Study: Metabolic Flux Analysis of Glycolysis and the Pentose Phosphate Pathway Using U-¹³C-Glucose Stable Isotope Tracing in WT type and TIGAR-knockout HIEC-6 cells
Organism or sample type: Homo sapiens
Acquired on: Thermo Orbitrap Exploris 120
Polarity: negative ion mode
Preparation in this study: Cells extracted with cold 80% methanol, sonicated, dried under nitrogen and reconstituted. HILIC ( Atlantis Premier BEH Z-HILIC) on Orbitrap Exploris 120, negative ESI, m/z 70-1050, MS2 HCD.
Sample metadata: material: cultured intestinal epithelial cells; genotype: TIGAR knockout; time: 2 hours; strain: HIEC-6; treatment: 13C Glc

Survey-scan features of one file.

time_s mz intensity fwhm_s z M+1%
213 138.8901 1.2e6 4 - -
213 177.8599 5.3e5 6 - -
213 182.8566 3.0e5 5 - -
213 218.8521 2.9e5 3 - -
213 237.9165 2.6e5 5 - -
213 114.9341 2.5e5 2 - -
213 201.8020 2.5e5 5 - -
213 240.7931 2.2e5 2 - -
213 157.8628 2.2e5 4 - -
213 176.8952 2.1e5 5 - -
213 230.8010 2.0e5 3 - -
213 285.0016 1.8e5 2 - -
213 174.8396 1.8e5 2 - -
213 155.8656 1.4e6 3 - -
213 201.0710 1.0e6 6 - -
213 114.9493 6.3e5 7 - -
213 112.8961 4.7e5 2 - -
213 214.8594 4.5e5 3 - -
213 182.8616 4.3e5 4 - -
213 706.3541 4.3e5 2 - -
213 114.9207 3.0e5 8 - -
213 234.8023 2.7e5 4 - -
213 278.9814 2.4e5 3 - -
213 174.8290 2.3e5 3 - -
213 196.8948 2.2e5 2 - -
213 157.9083 2.0e5 2 - -
213 616.4476 2.0e5 2 - -
213 233.7998 1.7e5 2 - -
214 153.8686 1.6e6 3 - -
214 160.9356 7.3e5 4 - -
214 334.6942 6.6e5 2 - -
214 330.6997 5.5e5 2 - -
214 200.8062 3.9e5 2 - -
214 480.5620 3.8e5 2 - -
214 316.7229 3.4e5 2 - -
214 242.7903 3.3e5 2 - -
214 155.9111 3.3e5 3 - -
214 690.3802 3.2e5 2 - -
214 318.7200 3.0e5 2 - -
214 540.5178 2.5e5 2 - -
214 688.3829 2.4e5 2 - -
214 692.3771 2.4e5 2 - -
214 189.8614 2.4e5 2 - -
214 780.2863 2.3e5 2 - -
214 244.7874 2.0e5 2 - -
214 466.5852 1.8e5 2 - -
214 173.0567 1.7e5 3 - -
214 258.7642 1.1e6 2 - -
214 332.6969 8.5e5 2 - -
214 199.8050 8.0e5 7 - -
214 256.7671 6.5e5 2 - -
214 260.7614 4.9e5 2 - -
214 336.6915 4.8e5 2 - -
214 482.5592 4.6e5 2 - -
214 556.4917 4.3e5 2 - -
214 632.4214 3.8e5 1 - -
214 558.4890 3.6e5 2 - -
214 778.2896 3.4e5 1 - -
214 634.4184 3.1e5 2 - -
214 628.4269 2.7e5 2 - -
214 314.7258 2.7e5 2 - -
214 484.5564 2.6e5 2 - -
214 281.2486 2.6e5 5 - -
214 75.0088 2.6e5 7 - -
214 560.4862 1.9e5 2 - -
214 686.3853 1.8e5 2 - -
214 704.3566 4.8e5 2 - -
214 1002.0835 4.6e5 1 - -
214 630.4240 4.2e5 2 - -
214 708.3514 3.7e5 2 - -
214 1006.0786 3.6e5 2 - -
214 554.4942 3.0e5 2 - -
214 88.0404 3.0e5 8 - -
214 164.0717 3.0e5 12 - -
214 710.3489 2.4e5 1 - -
214 167.9393 2.4e5 6 - -
214 1008.0758 2.2e5 1 - -
214 986.1102 2.1e5 2 - -
214 990.1044 1.9e5 2 - -
214 130.0874 9.9e5 13 1 7
214 1004.0809 4.0e5 2 - -
214 219.8454 3.8e5 1 - -
214 255.8222 2.5e5 2 - -
214 702.3593 2.2e5 2 - -
214 177.9032 1.9e5 1 - -
215 141.0169 1.0e6 2 - -
215 112.9225 5.6e5 6 - -
215 210.9313 4.2e5 4 - -
215 187.8848 3.5e5 3 - -
215 213.9263 3.1e5 5 - -
215 189.8818 2.4e5 3 - -
215 114.9195 2.0e5 13 - -
215 186.8869 1.8e5 1 - -
215 132.9464 1.4e6 1 - -
215 179.0561 8.8e5 1 - -
215 116.0717 5.9e5 8 - -
215 185.0762 5.9e5 2 - -
215 280.8116 1.9e5 2 - -
215 282.8088 1.8e5 1 - -
215 146.0459 5.8e5 2 - -
215 112.9856 4.6e5 3 - -
215 101.0244 4.5e5 3 - -
215 187.0919 3.3e5 1 - -
215 211.9292 9.1e5 5 - -
215 201.0255 5.0e5 2 - -
215 304.8560 3.4e5 3 - -
215 306.8533 2.8e5 3 - -
215 119.0170 2.2e5 1 - -
215 208.1190 2.1e5 1 - -
216 158.9889 1.5e6 1 - -
216 502.8075 1.9e5 3 - -
216 500.8101 1.8e5 3 - -
216 404.8303 2.9e5 2 - -
216 402.8329 2.7e5 4 - -
216 600.7844 2.4e5 3 - -
216 696.7639 2.1e5 3 - -
216 698.7615 2.0e5 3 - -
216 134.9434 9.6e5 3 - -
216 598.7870 2.1e5 3 - -
216 309.9063 1.8e5 5 - -
217 622.8314 7.4e5 4 1 17
217 430.9298 3.7e5 9 - -
217 407.8831 2.4e5 4 - -
217 796.7385 2.3e5 3 1 21
217 664.7642 2.0e5 10 - -
217 505.8600 1.9e5 5 1 45
217 328.9005 1.8e6 4 1 7
217 426.8774 1.2e6 4 1 13
217 431.9275 1.2e6 10 1 10
217 648.8737 1.2e6 3 - -
217 524.8544 8.3e5 3 - -
217 720.8085 6.4e5 3 1 17
217 230.9234 5.4e5 4 - -
217 818.7855 5.3e5 3 1 20
217 526.8519 5.3e5 4 1 13
217 332.9529 5.0e5 10 1 14
217 916.7624 3.1e5 3 - -
217 662.7666 2.2e5 9 - -
217 232.9206 2.1e5 4 - -
217 356.9411 2.0e5 3 - -
217 794.7410 1.9e5 3 - -
217 860.7185 1.9e5 9 - -
217 760.7435 1.9e5 9 1 29
217 453.9232 1.9e5 3 - -
217 858.7203 1.8e5 9 - -
217 333.9507 1.0e6 10 - -
217 940.8065 3.0e5 3 1 27
217 748.8490 1.7e5 3 - -
217 529.9046 1.1e6 9 1 24
217 550.8967 1.0e6 3 1 13
217 842.8297 7.0e5 3 1 20
217 112.9225 4.5e5 12 - -
217 528.9068 4.4e5 9 - -
218 744.8530 1.4e6 3 1 20
218 549.9024 4.1e5 3 - -
218 918.7602 2.6e5 2 - -
218 650.8715 2.2e5 2 1 16
218 454.9175 1.9e5 3 - -
218 649.8773 1.9e5 3 - -
218 724.8037 1.8e5 3 - -
218 1016.7369 1.7e5 2 - -
219 123.0484 3.2e5 2 - -
219 118.0412 7.7e5 3 - -
219 119.0350 3.8e5 5 - -
220 74.0239 9.8e5 5 - -
220 71.0139 8.8e5 5 1 5
220 185.0762 5.0e5 5 - -
220 167.0657 2.2e5 5 - -
220 158.9890 1.0e6 2 - -
220 113.0244 7.9e5 6 1 8
220 85.0295 5.6e5 3 - -
220 105.0378 3.9e5 6 - -
220 221.0529 3.4e5 4 - -
220 161.0455 2.0e5 6 - -
220 215.0330 5.4e5 3 - -
220 89.0429 4.6e5 5 - -
220 244.0939 2.0e5 2 1 21
220 89.0244 1.8e6 4 - -
220 158.9391 5.8e5 5 - -
221 116.9286 4.9e5 3 - -
221 73.0295 2.2e5 21 - -
221 88.0404 2.0e5 22 - -
221 118.0412 6.9e5 3 - -
221 173.0568 3.2e5 4 - -
222 101.0244 4.1e5 4 - -
222 590.8320 1.9e5 9 - -
222 156.9871 1.8e5 4 - -
222 158.9890 1.8e6 3 - -
222 235.9789 2.9e5 26 - -
222 310.9344 2.7e5 9 - -
222 604.8654 1.7e5 8 - -
222 453.9232 1.7e5 4 - -
222 157.9942 1.1e6 5 1 10
222 744.8530 9.8e5 3 1 20
222 648.8737 8.8e5 3 1 19
222 842.8298 5.4e5 3 - -
222 882.7650 4.0e5 4 1 24
222 588.8340 3.9e5 9 - -
222 844.8279 2.9e5 3 1 24
222 728.8790 2.7e5 4 1 25
222 940.8065 2.2e5 3 1 28
222 980.7417 2.2e5 4 1 36
222 506.8882 2.0e5 9 - -
223 686.8109 7.0e5 8 1 13
223 784.7880 5.4e5 4 1 20
223 201.0710 2.2e5 8 - -
223 826.8563 1.7e5 4 - -
223 238.9939 8.5e5 10 1 9
223 630.9019 4.6e5 5 1 18
223 408.9113 2.6e5 5 - -
223 436.9458 2.2e5 5 - -
223 336.9710 1.4e6 9 - -
223 434.9479 1.0e6 9 - -
223 532.9250 4.9e5 9 1 18
223 238.9688 3.0e5 25 - -
223 338.9690 2.3e5 9 - -
224 201.0255 6.0e5 8 - -
224 134.0472 2.1e5 16 - -
225 98.9490 2.6e5 2 - -
225 513.9305 2.0e5 14 - -
225 221.0307 8.3e5 2 1 8
225 119.0170 5.4e5 2 1 5
225 208.1190 4.1e5 2 1 14
225 187.0919 3.0e5 2 - -
225 118.0510 2.7e5 3 - -
225 245.9844 2.3e5 2 - -
225 298.1296 1.8e5 5 - -
225 253.1445 1.7e5 4 1 15
225 212.0234 6.2e5 2 1 6
225 190.9860 2.8e5 12 - -
225 134.8946 2.4e5 2 - -
225 83.0251 2.1e5 5 - -
225 85.0043 4.3e5 4 - -
225 86.0070 3.3e5 4 - -
225 70.9835 3.3e5 4 - -
225 114.9493 2.7e5 2 - -
226 148.0074 1.0e6 2 1 5
226 190.9860 2.8e5 3 - -
226 85.0043 4.7e5 4 - -
226 98.9490 4.6e5 4 - -
226 194.9058 2.7e5 1 - -
226 165.8373 1.8e5 2 - -
227 92.0345 5.0e5 1 - -
227 117.9287 3.3e5 2 - -
227 92.0345 4.7e5 1 - -
228 236.9528 3.4e5 5 - -
228 116.9725 5.1e5 2 - -
228 159.9392 3.3e5 4 - -
228 114.9493 3.1e5 3 - -
228 114.9341 2.4e5 4 - -
228 160.9362 3.6e5 1 - -
229 117.9287 5.0e5 2 - -
230 136.8917 1.1e6 2 - -
230 89.0244 4.6e5 2 - -
230 98.9490 3.7e5 1 - -
230 135.8948 3.6e5 2 - -
231 195.9058 3.1e5 6 1 15
231 130.0874 4.4e5 2 - -
231 118.9695 2.1e5 4 - -
231 136.8917 1.6e6 1 - -
231 92.9280 2.7e5 6 - -
231 135.8948 6.7e5 1 - -
231 116.9725 6.1e5 4 - -
232 217.0030 7.2e5 22 - -
232 114.9493 3.0e5 2 - -
232 162.8424 1.9e5 7 - -
232 132.9002 4.0e5 2 - -
232 164.8396 1.7e5 4 - -
232 165.8373 9.6e5 2 - -
233 239.0773 1.8e5 2 - -
233 295.0501 1.5e6 2 1 9
233 135.8948 1.2e6 2 - -
233 242.0435 1.1e6 2 1 7
233 272.0541 9.9e5 1 1 10
233 311.0241 7.7e5 3 1 8
233 338.0430 6.9e5 2 1 9
233 168.9893 5.5e5 5 - -
233 130.0874 4.5e5 2 - -
233 132.0303 3.3e5 2 - -
233 275.0539 2.5e5 2 - -
233 327.1310 8.4e5 2 1 13
233 323.0724 2.0e5 2 - -
234 172.8301 3.3e5 6 - -
234 112.9856 3.0e5 11 - -
234 116.0717 2.8e5 10 - -
234 114.9493 7.5e5 6 - -
234 159.9392 6.4e5 5 - -
234 99.9258 5.0e5 8 - -
234 155.0462 2.0e5 2 - -
234 451.0093 1.9e5 5 - -
234 256.0939 1.7e5 2 - -
234 335.0685 1.4e6 5 1 18
234 565.2296 1.3e6 2 1 24
234 477.1759 1.3e6 4 1 23
234 499.1677 1.1e6 3 1 20
234 354.0300 8.3e5 4 - -
234 773.2266 8.0e5 3 - -
234 89.0244 5.9e5 6 - -
234 209.1547 3.3e5 8 - -
234 641.0905 2.4e5 5 - -
234 531.1097 2.3e5 3 - -
234 789.2007 5.1e5 3 1 39
234 85.0043 3.5e5 5 - -
234 595.1491 3.0e5 4 1 31
234 134.0472 2.2e5 8 - -
234 735.2714 2.1e5 2 - -
234 485.2028 2.1e5 3 - -
234 611.1227 2.1e5 3 - -
235 238.0912 1.2e6 3 - -
235 173.0568 9.0e5 3 - -
235 353.0322 8.0e5 4 1 11
235 338.0164 4.6e5 3 1 30
235 499.1779 3.2e5 3 - -
235 411.1555 2.6e5 2 - -
235 1011.3240 2.4e5 2 - -
235 394.9782 2.2e5 3 - -
235 436.0331 2.0e5 5 - -
235 119.0170 1.9e5 3 - -
235 93.0206 1.7e5 5 - -
235 82.9541 1.7e5 6 - -
235 203.0866 1.4e6 3 - -
235 515.1421 1.1e6 3 1 28
235 216.8538 1.1e6 6 - -
235 238.0883 1.0e6 3 - -
235 79.9565 6.9e5 2 - -
235 79.9573 5.8e5 3 - -
235 532.1077 4.9e5 2 1 34
235 98.9491 4.0e5 9 - -
235 162.0408 3.7e5 2 - -
235 567.0864 3.0e5 2 - -
235 272.9821 2.9e5 2 - -
235 85.5790 2.8e5 2 - -
235 300.9436 2.7e5 4 - -
235 650.0438 2.2e5 2 - -
235 1033.3065 2.2e5 3 - -
235 143.9156 1.9e5 5 - -
235 504.0497 1.8e5 2 - -
235 1027.2987 1.7e5 2 - -
235 206.0670 1.0e6 2 - -
235 201.0710 7.0e5 3 1 23
235 447.1757 6.7e5 2 - -
235 444.1656 5.0e5 2 - -
235 364.9644 3.0e5 3 - -
235 572.0768 2.9e5 2 - -
235 791.1971 2.8e5 2 - -
235 335.0223 2.7e5 2 - -
235 775.2239 2.3e5 2 - -
235 239.0596 1.9e5 18 - -
235 570.0650 1.8e5 3 - -
235 595.1033 1.7e5 2 - -
235 209.0771 1.0e6 2 - -
235 165.0508 3.7e5 2 - -
235 757.2524 3.5e5 3 1 34
235 305.9923 3.0e5 2 - -
235 774.2296 2.7e5 2 - -
235 175.9625 2.1e5 7 - -
236 392.9817 5.4e5 3 - -
236 130.0874 4.9e5 3 - -
236 108.0294 3.9e5 4 - -
236 190.9860 3.7e5 9 - -
236 156.9446 2.7e5 6 - -
236 569.0658 1.9e5 4 - -
236 571.1047 1.8e5 4 - -
236 167.8344 1.4e6 6 - -
236 201.0255 7.4e5 11 - -
236 146.8634 4.8e5 4 - -
236 190.8592 4.3e5 4 - -
236 283.2643 3.3e5 30 - -
236 309.0023 2.6e5 2 - -
236 120.0316 2.6e5 50 - -
236 217.8539 2.4e5 5 - -
236 197.1547 2.1e5 2 - -
236 191.9838 8.3e5 27 - -
236 144.8664 6.8e5 3 - -
236 217.0030 6.8e5 5 - -
236 620.2339 4.8e5 2 1 17
236 192.8563 3.4e5 4 - -
236 452.0070 2.8e5 5 - -
236 174.8291 1.9e5 3 - -
237 295.0501 1.4e6 2 1 9
237 132.9002 7.4e5 7 - -
237 255.2330 7.0e5 30 1 22
237 170.8332 6.5e5 7 1 7
237 137.8919 4.5e5 3 1 9
237 168.8362 4.4e5 7 - -
237 238.9128 2.3e5 3 - -
237 117.9287 7.2e5 9 - -
238 135.8948 1.3e6 3 - -
238 168.9893 4.4e5 2 - -
238 92.9280 2.7e5 2 - -
238 304.9790 2.3e5 4 - -
238 162.8425 2.0e5 4 - -
238 137.8919 5.3e5 2 - -
238 236.9713 1.9e6 27 - -
238 187.8847 3.3e5 2 - -
238 210.9313 2.6e5 4 1 8
238 255.0648 4.4e5 2 1 6
238 160.9362 4.3e5 1 - -
238 189.8818 2.0e5 3 - -
239 117.9287 7.1e5 2 - -
